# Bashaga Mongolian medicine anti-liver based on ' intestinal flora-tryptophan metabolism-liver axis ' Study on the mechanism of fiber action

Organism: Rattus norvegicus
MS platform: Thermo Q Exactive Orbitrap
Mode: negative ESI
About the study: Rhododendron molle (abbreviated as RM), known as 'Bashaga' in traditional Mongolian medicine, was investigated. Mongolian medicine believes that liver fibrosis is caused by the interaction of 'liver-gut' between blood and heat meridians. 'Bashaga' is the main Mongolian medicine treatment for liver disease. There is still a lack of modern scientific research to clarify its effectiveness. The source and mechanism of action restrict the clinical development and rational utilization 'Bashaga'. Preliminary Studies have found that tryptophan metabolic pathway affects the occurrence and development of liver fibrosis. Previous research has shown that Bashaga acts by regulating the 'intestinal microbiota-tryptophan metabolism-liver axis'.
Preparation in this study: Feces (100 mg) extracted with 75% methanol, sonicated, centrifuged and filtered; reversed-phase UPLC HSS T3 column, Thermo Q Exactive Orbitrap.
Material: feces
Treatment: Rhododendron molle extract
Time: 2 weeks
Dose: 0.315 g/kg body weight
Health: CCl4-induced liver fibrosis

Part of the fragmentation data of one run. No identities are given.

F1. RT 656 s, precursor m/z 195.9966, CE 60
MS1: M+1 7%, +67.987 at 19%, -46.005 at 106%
MAJOR (> 25 %)	58.032, 65.013, 98.065, 177.903

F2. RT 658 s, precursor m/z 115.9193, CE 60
MAJOR (> 25 %)	99.924
MINOR (≤ 25 %)	100.924, 115.919

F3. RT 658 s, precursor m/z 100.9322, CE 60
MAJOR (> 25 %)	99.924
MINOR (≤ 25 %)	100.925, 100.932, 100.959

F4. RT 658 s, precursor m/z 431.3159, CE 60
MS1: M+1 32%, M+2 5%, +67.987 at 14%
MAJOR (> 25 %)	107.049, 122.036, 135.044
MINOR (≤ 25 %)	99.924, 109.028, 324.191, 415.014

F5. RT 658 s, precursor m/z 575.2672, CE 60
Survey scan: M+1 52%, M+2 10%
MAJOR (> 25 %)	61.987, 99.924, 115.919
MINOR (≤ 25 %)	51.057, 97.956, 100.924, 116.927, 151.093, 176.935, 509.765

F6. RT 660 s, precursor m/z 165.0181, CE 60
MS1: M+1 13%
MAJOR (> 25 %)	73.684, 92.341, 92.346, 161.856
MINOR (≤ 25 %)	70.743, 73.368, 96.680, 101.637

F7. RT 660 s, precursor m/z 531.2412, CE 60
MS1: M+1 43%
MAJOR (> 25 %)	99.924
MINOR (≤ 25 %)	50.986, 61.028, 102.947, 243.785

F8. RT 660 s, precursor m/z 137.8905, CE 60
MAJOR (> 25 %)	93.033, 99.924, 100.924
MINOR (≤ 25 %)	101.922, 137.890

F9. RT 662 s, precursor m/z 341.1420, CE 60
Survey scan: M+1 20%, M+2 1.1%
MAJOR (> 25 %)	99.924, 116.927
MINOR (≤ 25 %)	100.924, 115.919, 117.927

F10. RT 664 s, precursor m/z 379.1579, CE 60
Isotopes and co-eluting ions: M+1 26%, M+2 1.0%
MAJOR (> 25 %)	99.924, 116.927
MINOR (≤ 25 %)	100.924, 100.932, 115.919, 117.927

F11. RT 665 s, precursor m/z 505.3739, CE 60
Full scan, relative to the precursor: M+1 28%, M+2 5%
MAJOR (> 25 %)	92.343, 128.231
MINOR (≤ 25 %)	50.913, 55.562, 59.618, 60.810, 65.178, 71.213, 71.612, 83.312, 96.960, 108.579, 146.091

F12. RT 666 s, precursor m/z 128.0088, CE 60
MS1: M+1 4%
MAJOR (> 25 %)	51.056, 80.911, 122.940

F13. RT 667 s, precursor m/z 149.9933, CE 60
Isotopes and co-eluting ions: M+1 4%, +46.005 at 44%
MAJOR (> 25 %)	118.898
MINOR (≤ 25 %)	50.844, 52.130, 63.188, 63.405, 68.676, 82.079, 92.341, 140.455

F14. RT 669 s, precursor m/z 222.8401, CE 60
MAJOR (> 25 %)	99.924
MINOR (≤ 25 %)	58.453, 92.343, 115.112, 132.229, 158.760, 172.780

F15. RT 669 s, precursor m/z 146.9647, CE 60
MAJOR (> 25 %)	61.987

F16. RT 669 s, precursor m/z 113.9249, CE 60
MAJOR (> 25 %)	97.930
MINOR (≤ 25 %)	113.925

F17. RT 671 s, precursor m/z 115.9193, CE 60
MAJOR (> 25 %)	99.924
MINOR (≤ 25 %)	100.924, 115.919

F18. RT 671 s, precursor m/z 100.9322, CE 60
MAJOR (> 25 %)	99.924
MINOR (≤ 25 %)	100.924, 100.932, 100.959

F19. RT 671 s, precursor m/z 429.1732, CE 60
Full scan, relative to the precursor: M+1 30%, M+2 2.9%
MAJOR (> 25 %)	99.924, 115.919, 116.927
MINOR (≤ 25 %)	100.925, 100.932

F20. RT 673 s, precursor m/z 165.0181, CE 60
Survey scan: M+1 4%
MAJOR (> 25 %)	50.427, 52.677, 55.600, 56.836, 58.408, 70.275, 121.999, 122.114

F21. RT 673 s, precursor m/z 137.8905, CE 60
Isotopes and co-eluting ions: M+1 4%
MAJOR (> 25 %)	93.033, 99.924, 100.924
MINOR (≤ 25 %)	65.038, 69.088, 82.012, 84.016, 94.036, 101.923, 137.891

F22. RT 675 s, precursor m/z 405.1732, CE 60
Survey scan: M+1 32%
MAJOR (> 25 %)	99.924, 116.927
MINOR (≤ 25 %)	61.987, 100.925, 100.932, 115.919, 194.137

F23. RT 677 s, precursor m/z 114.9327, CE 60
MAJOR (> 25 %)	99.924
MINOR (≤ 25 %)	97.930

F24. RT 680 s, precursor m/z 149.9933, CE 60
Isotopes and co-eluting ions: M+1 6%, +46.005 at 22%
MAJOR (> 25 %)	118.899
MINOR (≤ 25 %)	59.989, 61.987, 63.991, 71.046, 122.894

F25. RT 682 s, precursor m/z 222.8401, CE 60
MAJOR (> 25 %)	99.924
MINOR (≤ 25 %)	61.987, 71.002, 100.925, 103.069, 117.857

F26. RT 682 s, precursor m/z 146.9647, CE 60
MAJOR (> 25 %)	61.987

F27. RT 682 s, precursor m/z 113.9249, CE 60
MAJOR (> 25 %)	97.930
MINOR (≤ 25 %)	113.925

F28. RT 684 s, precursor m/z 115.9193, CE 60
MAJOR (> 25 %)	99.924
MINOR (≤ 25 %)	100.924, 115.919

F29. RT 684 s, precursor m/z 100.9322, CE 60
MAJOR (> 25 %)	99.924
MINOR (≤ 25 %)	100.924, 100.932, 100.959

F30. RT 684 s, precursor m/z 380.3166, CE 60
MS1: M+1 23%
MAJOR (> 25 %)	55.934, 99.924, 184.095, 199.161, 262.853, 304.166

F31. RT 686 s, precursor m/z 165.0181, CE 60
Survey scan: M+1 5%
MAJOR (> 25 %)	55.347, 55.440, 62.455, 76.752, 89.924, 92.339, 92.344, 94.879, 107.286

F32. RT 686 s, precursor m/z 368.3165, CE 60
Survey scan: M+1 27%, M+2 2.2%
MAJOR (> 25 %)	61.987, 82.058, 130.086, 247.270, 318.895, 319.858

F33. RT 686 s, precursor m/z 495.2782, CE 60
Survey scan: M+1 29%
MAJOR (> 25 %)	96.959
MINOR (≤ 25 %)	79.956, 134.877, 153.175

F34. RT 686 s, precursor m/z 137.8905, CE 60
MAJOR (> 25 %)	93.033, 99.924, 100.924
MINOR (≤ 25 %)	56.916, 74.885, 79.891, 101.923, 107.114, 137.890

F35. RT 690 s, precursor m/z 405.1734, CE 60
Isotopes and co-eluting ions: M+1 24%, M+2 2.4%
MAJOR (> 25 %)	99.924, 116.927
MINOR (≤ 25 %)	100.925, 114.059, 115.919, 203.233

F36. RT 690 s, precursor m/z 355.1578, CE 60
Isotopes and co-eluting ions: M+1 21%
MAJOR (> 25 %)	61.987, 99.924, 116.927
MINOR (≤ 25 %)	56.976, 66.883, 68.878, 89.083, 283.893

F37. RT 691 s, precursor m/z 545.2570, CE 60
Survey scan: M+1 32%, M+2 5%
MAJOR (> 25 %)	99.924, 115.919, 116.927
MINOR (≤ 25 %)	61.987, 73.897, 282.071, 335.194

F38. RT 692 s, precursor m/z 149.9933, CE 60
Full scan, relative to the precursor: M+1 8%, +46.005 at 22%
MAJOR (> 25 %)	118.898
MINOR (≤ 25 %)	50.020, 53.986, 61.987, 63.991, 136.919

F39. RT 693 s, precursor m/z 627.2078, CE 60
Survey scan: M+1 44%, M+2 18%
MAJOR (> 25 %)	99.924
MINOR (≤ 25 %)	61.987, 520.996

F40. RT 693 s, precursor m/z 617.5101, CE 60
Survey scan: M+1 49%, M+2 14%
MAJOR (> 25 %)	61.987
MINOR (≤ 25 %)	66.504, 92.340, 517.656

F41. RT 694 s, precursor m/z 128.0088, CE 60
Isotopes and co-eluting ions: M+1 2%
MAJOR (> 25 %)	92.343, 99.924
MINOR (≤ 25 %)	50.151, 53.880, 59.033, 63.139, 73.452, 78.579, 99.480

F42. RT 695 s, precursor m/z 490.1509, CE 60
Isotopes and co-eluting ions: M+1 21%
MAJOR (> 25 %)	61.987, 99.925, 110.021, 116.927, 471.949
MINOR (≤ 25 %)	66.885, 74.993, 355.811

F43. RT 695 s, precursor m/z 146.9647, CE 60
MAJOR (> 25 %)	61.987

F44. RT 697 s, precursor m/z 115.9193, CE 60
MAJOR (> 25 %)	99.924
MINOR (≤ 25 %)	100.924, 115.919

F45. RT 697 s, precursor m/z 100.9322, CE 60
MAJOR (> 25 %)	99.924
MINOR (≤ 25 %)	100.925, 100.932, 100.960

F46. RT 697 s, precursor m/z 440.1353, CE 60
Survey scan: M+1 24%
MAJOR (> 25 %)	99.924, 116.927
MINOR (≤ 25 %)	61.987, 100.932, 115.919, 117.927

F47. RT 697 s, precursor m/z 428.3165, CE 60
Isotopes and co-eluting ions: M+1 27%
MAJOR (> 25 %)	112.875, 212.870, 273.173, 337.143, 393.136

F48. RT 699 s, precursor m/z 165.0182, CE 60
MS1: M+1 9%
MAJOR (> 25 %)	61.080, 66.008, 89.924, 105.064, 112.090

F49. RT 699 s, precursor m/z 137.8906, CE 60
MAJOR (> 25 %)	99.924, 100.925
MINOR (≤ 25 %)	57.012, 93.033, 101.922, 137.891

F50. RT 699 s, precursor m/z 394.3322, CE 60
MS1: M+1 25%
MAJOR (> 25 %)	53.390, 74.825, 75.147, 92.340, 92.345, 122.553, 152.050, 227.057, 390.435

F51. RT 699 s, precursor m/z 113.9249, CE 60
MAJOR (> 25 %)	97.930
MINOR (≤ 25 %)	113.925
